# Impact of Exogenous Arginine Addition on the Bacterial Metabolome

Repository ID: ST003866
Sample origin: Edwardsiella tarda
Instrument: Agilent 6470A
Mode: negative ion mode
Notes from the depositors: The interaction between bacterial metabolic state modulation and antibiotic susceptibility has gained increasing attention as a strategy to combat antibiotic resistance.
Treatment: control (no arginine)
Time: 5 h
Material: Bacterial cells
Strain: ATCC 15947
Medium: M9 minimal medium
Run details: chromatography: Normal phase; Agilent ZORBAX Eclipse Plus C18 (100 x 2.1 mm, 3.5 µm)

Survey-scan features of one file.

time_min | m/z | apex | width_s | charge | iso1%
8.23 | 618.180 | 6.4e5 | 2 | - | -
8.24 | 482.204 | 4.2e6 | 4 | 1 | 24
8.24 | 696.197 | 3.5e6 | 4 | 1 | 30
8.24 | 554.203 | 2.3e6 | 4 | - | -
8.24 | 622.191 | 1.6e6 | 3 | - | -
8.24 | 118.925 | 9.5e5 | 13 | - | -
8.25 | 939.471 | 5.3e6 | 4 | 1 | 46
8.25 | 1007.459 | 2.2e6 | 3 | 1 | 52
8.25 | 578.179 | 1.8e6 | 4 | - | -
8.25 | 123.058 | 1.2e6 | 3 | - | -
8.25 | 227.261 | 1.1e6 | 4 | - | -
8.25 | 1075.446 | 7.8e5 | 3 | - | -
8.25 | 589.325 | 6.8e5 | 2 | - | -
8.26 | 873.490 | 3.3e6 | 7 | 1 | 28
8.26 | 818.459 | 2.7e6 | 4 | 1 | 40
8.26 | 1318.721 | 2.1e6 | 6 | - | -
8.26 | 509.222 | 2.0e6 | 7 | - | -
8.26 | 423.668 | 1.3e6 | 3 | - | -
8.26 | 1386.705 | 6.8e5 | 5 | - | -
8.26 | 649.276 | 6.8e5 | 5 | - | -
8.26 | 347.170 | 8.4e5 | 4 | - | -
8.27 | 196.037 | 3.1e6 | 6 | - | -
8.28 | 1296.738 | 4.6e6 | 5 | 1 | 66
8.28 | 106.315 | 2.6e6 | 5 | - | -
8.28 | 212.375 | 2.2e6 | 4 | - | -
8.28 | 849.955 | 1.0e6 | 3 | - | -
8.28 | 212.382 | 9.7e5 | 5 | - | -
8.28 | 635.260 | 9.1e5 | 9 | - | -
8.28 | 849.065 | 7.7e5 | 3 | - | -
8.28 | 425.186 | 7.4e5 | 3 | - | -
8.28 | 425.283 | 5.4e6 | 5 | - | -
8.28 | 106.563 | 9.9e5 | 6 | - | -
8.28 | 212.626 | 7.5e5 | 4 | - | -
8.29 | 522.178 | 1.9e6 | 5 | - | -
8.29 | 134.893 | 1.4e6 | 3 | - | -
8.29 | 224.790 | 1.2e6 | 7 | - | -
8.29 | 106.316 | 1.1e6 | 4 | - | -
8.29 | 140.010 | 8.1e5 | 6 | - | -
8.30 | 144.990 | 7.4e5 | 10 | - | -
8.31 | 1011.556 | 3.1e6 | 4 | 1 | 56
8.31 | 427.883 | 2.4e6 | 4 | - | -
8.31 | 422.640 | 2.1e6 | 5 | - | -
8.31 | 498.283 | 1.5e6 | 4 | - | -
8.31 | 582.278 | 1.0e6 | 2 | - | -
8.31 | 228.228 | 6.9e5 | 5 | - | -
8.31 | 1319.721 | 1.6e6 | 6 | - | -
8.31 | 861.503 | 1.5e6 | 3 | - | -
8.31 | 636.255 | 1.4e6 | 6 | - | -
8.31 | 862.487 | 1.3e6 | 5 | - | -
8.32 | 421.661 | 2.5e6 | 2 | - | -
8.32 | 424.319 | 1.5e6 | 3 | - | -
8.32 | 608.294 | 1.4e6 | 3 | - | -
8.32 | 529.303 | 1.0e6 | 5 | - | -
8.32 | 1008.461 | 9.4e5 | 3 | - | -
8.32 | 1025.586 | 8.9e5 | 4 | - | -
8.33 | 561.224 | 3.8e6 | 4 | 1 | 20
8.33 | 696.196 | 2.8e6 | 4 | 1 | 26
8.33 | 448.245 | 1.9e6 | 15 | - | -
8.33 | 622.191 | 1.3e6 | 4 | - | -
8.33 | 146.575 | 1.1e6 | 5 | - | -
8.33 | 483.207 | 8.2e5 | 3 | - | -
8.33 | 1075.446 | 7.9e5 | 2 | - | -
8.33 | 1037.572 | 6.5e5 | 3 | - | -
8.34 | 311.183 | 1.5e6 | 3 | - | -
8.34 | 1033.536 | 1.1e6 | 4 | 1 | 61
8.36 | 654.287 | 2.8e6 | 4 | 1 | 37
8.36 | 505.218 | 1.2e6 | 5 | - | -
8.36 | 221.946 | 9.9e5 | 9 | - | -
8.37 | 543.319 | 5.4e6 | 4 | 1 | 32
8.37 | 384.935 | 5.3e6 | 7 | 1 | 7
8.37 | 477.273 | 3.2e6 | 5 | 1 | 26
8.37 | 539.273 | 2.3e6 | 5 | - | -
8.37 | 378.917 | 2.1e6 | 6 | - | -
8.37 | 680.302 | 1.4e6 | 4 | 1 | 41
8.37 | 416.338 | 1.4e6 | 4 | 1 | 27
8.37 | 544.266 | 1.2e6 | 6 | 1 | 29
8.37 | 504.234 | 1.2e6 | 6 | 1 | 20
8.37 | 589.327 | 1.1e6 | 6 | - | -
8.37 | 597.167 | 9.0e5 | 5 | - | -
8.37 | 452.922 | 3.6e6 | 7 | 1 | 10
8.37 | 579.268 | 3.4e6 | 8 | 1 | 29
8.37 | 242.943 | 3.3e6 | 6 | - | -
8.37 | 144.922 | 2.7e6 | 7 | - | -
8.37 | 310.930 | 2.4e6 | 6 | - | -
8.37 | 540.294 | 2.3e6 | 5 | 1 | 34
8.37 | 529.179 | 1.8e6 | 4 | 1 | 21
8.37 | 381.205 | 1.7e6 | 7 | - | -
8.37 | 588.896 | 1.4e6 | 8 | - | -
8.37 | 160.975 | 1.1e6 | 6 | - | -
8.37 | 624.276 | 9.0e5 | 4 | 1 | 34
8.37 | 464.277 | 9.0e5 | 10 | - | -
8.37 | 178.962 | 8.6e5 | 6 | - | -
8.37 | 526.278 | 8.5e5 | 6 | 1 | 30
8.37 | 524.299 | 7.0e5 | 5 | - | -
8.38 | 158.977 | 1.6e6 | 6 | - | -
8.38 | 198.931 | 1.4e6 | 7 | - | -
8.38 | 129.974 | 1.4e6 | 6 | - | -
8.38 | 512.288 | 9.5e5 | 10 | 2 | 66
8.38 | 503.289 | 8.5e5 | 6 | 1 | 30
8.38 | 102.955 | 8.0e5 | 7 | - | -
8.38 | 656.884 | 6.6e5 | 7 | - | -
8.39 | 520.909 | 2.2e6 | 6 | - | -
8.39 | 271.227 | 1.1e6 | 4 | - | -
8.39 | 446.905 | 1.1e6 | 7 | - | -
8.39 | 226.965 | 1.0e6 | 5 | - | -
8.39 | 514.892 | 8.7e5 | 8 | - | -
8.40 | 607.184 | 3.4e6 | 5 | 1 | 27
8.40 | 552.293 | 2.4e6 | 6 | 1 | 27
8.40 | 566.309 | 1.0e6 | 4 | - | -
8.40 | 576.255 | 7.1e5 | 5 | - | -
8.41 | 480.273 | 1.8e6 | 6 | 1 | 35
8.42 | 559.314 | 3.4e6 | 4 | 1 | 27
8.42 | 127.013 | 1.8e6 | 12 | - | -
8.42 | 764.185 | 1.1e6 | 8 | - | -
8.42 | 395.242 | 8.1e5 | 2 | - | -
8.42 | 449.231 | 7.2e5 | 4 | - | -
8.43 | 519.251 | 1.1e6 | 4 | - | -
8.43 | 586.240 | 8.2e5 | 8 | - | -
8.44 | 939.472 | 2.8e6 | 3 | 1 | 60
8.44 | 1007.459 | 1.4e6 | 3 | - | -
8.44 | 509.222 | 1.3e6 | 3 | - | -
8.44 | 123.058 | 7.5e5 | 4 | - | -
8.45 | 522.283 | 3.6e6 | 5 | 1 | 29
8.45 | 1318.721 | 1.2e6 | 4 | - | -
8.45 | 106.188 | 1.0e6 | 2 | - | -
8.45 | 564.256 | 8.6e5 | 9 | - | -
8.46 | 1296.739 | 2.8e6 | 3 | 1 | 67
8.46 | 424.821 | 2.8e6 | 3 | - | -
8.46 | 489.272 | 1.2e6 | 4 | - | -
8.46 | 227.137 | 8.4e5 | 3 | - | -
8.47 | 423.674 | 1.6e6 | 7 | - | -
8.47 | 426.090 | 8.0e5 | 5 | - | -
8.48 | 522.177 | 2.1e6 | 6 | - | -
8.48 | 224.795 | 1.7e6 | 6 | - | -
8.48 | 212.382 | 1.2e6 | 5 | - | -
8.48 | 145.652 | 7.6e5 | 2 | - | -
8.48 | 166.026 | 6.5e5 | 7 | - | -
8.49 | 425.080 | 3.7e6 | 2 | - | -
8.49 | 212.375 | 2.8e6 | 4 | - | -
8.49 | 427.884 | 1.6e6 | 7 | - | -
8.49 | 483.254 | 1.4e6 | 4 | - | -
8.49 | 106.563 | 1.2e6 | 5 | - | -
8.49 | 212.626 | 1.0e6 | 4 | - | -
8.49 | 212.632 | 8.3e5 | 3 | - | -
8.49 | 106.315 | 3.1e6 | 6 | - | -
8.50 | 106.565 | 7.9e5 | 3 | - | -
8.51 | 482.250 | 5.7e6 | 6 | - | -
8.51 | 498.283 | 2.9e6 | 4 | - | -
8.51 | 510.282 | 1.5e6 | 7 | - | -
8.51 | 106.316 | 1.3e6 | 4 | - | -
8.51 | 140.010 | 1.2e6 | 6 | - | -
8.51 | 508.267 | 5.2e6 | 5 | - | -
8.51 | 451.445 | 3.2e6 | 4 | - | -
8.51 | 880.496 | 2.3e6 | 4 | 1 | 70
8.51 | 109.242 | 2.2e6 | 5 | - | -
8.51 | 112.819 | 1.8e6 | 5 | - | -
8.51 | 510.245 | 1.3e6 | 4 | - | -
8.51 | 1303.783 | 1.2e6 | 3 | - | -
8.52 | 479.240 | 6.1e6 | 5 | 1 | 29
8.52 | 218.879 | 1.3e6 | 5 | - | -
8.52 | 448.414 | 1.2e6 | 4 | - | -
8.52 | 1322.752 | 1.2e6 | 6 | - | -
8.52 | 113.067 | 7.4e5 | 5 | - | -
8.52 | 219.130 | 6.9e5 | 2 | - | -
8.53 | 112.816 | 5.0e6 | 5 | - | -
8.53 | 113.810 | 2.7e6 | 5 | - | -
8.53 | 134.893 | 2.2e6 | 7 | - | -
8.53 | 468.271 | 1.8e6 | 6 | - | -
8.53 | 466.257 | 1.6e6 | 6 | - | -
8.53 | 548.192 | 1.5e6 | 4 | - | -
8.53 | 136.890 | 7.5e5 | 6 | - | -
8.53 | 100.283 | 7.3e5 | 4 | - | -
8.53 | 635.260 | 7.1e5 | 7 | - | -
8.54 | 1352.802 | 2.8e6 | 3 | 1 | 73
8.54 | 906.513 | 2.5e6 | 3 | 1 | 43
8.54 | 100.171 | 1.8e6 | 3 | - | -
8.54 | 1348.770 | 1.5e6 | 4 | 1 | 69
8.54 | 113.812 | 1.2e6 | 5 | - | -
8.54 | 1037.571 | 9.6e5 | 4 | - | -
8.54 | 112.820 | 7.6e5 | 3 | - | -
8.54 | 114.061 | 7.3e5 | 4 | - | -
8.54 | 112.970 | 6.4e5 | 10 | - | -
8.55 | 453.133 | 6.0e6 | 4 | - | -
8.55 | 447.418 | 5.6e6 | 5 | - | -
8.55 | 923.515 | 5.4e6 | 3 | 1 | 42
8.55 | 524.298 | 2.6e6 | 5 | 1 | 26
8.55 | 454.146 | 1.4e6 | 4 | - | -
8.55 | 608.294 | 1.3e6 | 4 | - | -
8.55 | 451.312 | 1.2e6 | 3 | - | -
8.55 | 529.303 | 1.1e6 | 4 | - | -
8.55 | 509.223 | 8.9e5 | 5 | - | -
8.55 | 1033.475 | 6.9e5 | 3 | - | -
8.55 | 735.323 | 6.5e5 | 5 | - | -
8.56 | 636.255 | 2.2e6 | 6 | 1 | 37
8.56 | 494.288 | 1.4e6 | 4 | - | -
8.56 | 965.487 | 1.3e6 | 4 | - | -
8.56 | 1063.585 | 1.2e6 | 4 | - | -
8.56 | 604.196 | 7.0e5 | 3 | - | -
8.56 | 555.319 | 6.6e5 | 4 | - | -
8.57 | 520.253 | 2.4e6 | 3 | - | -
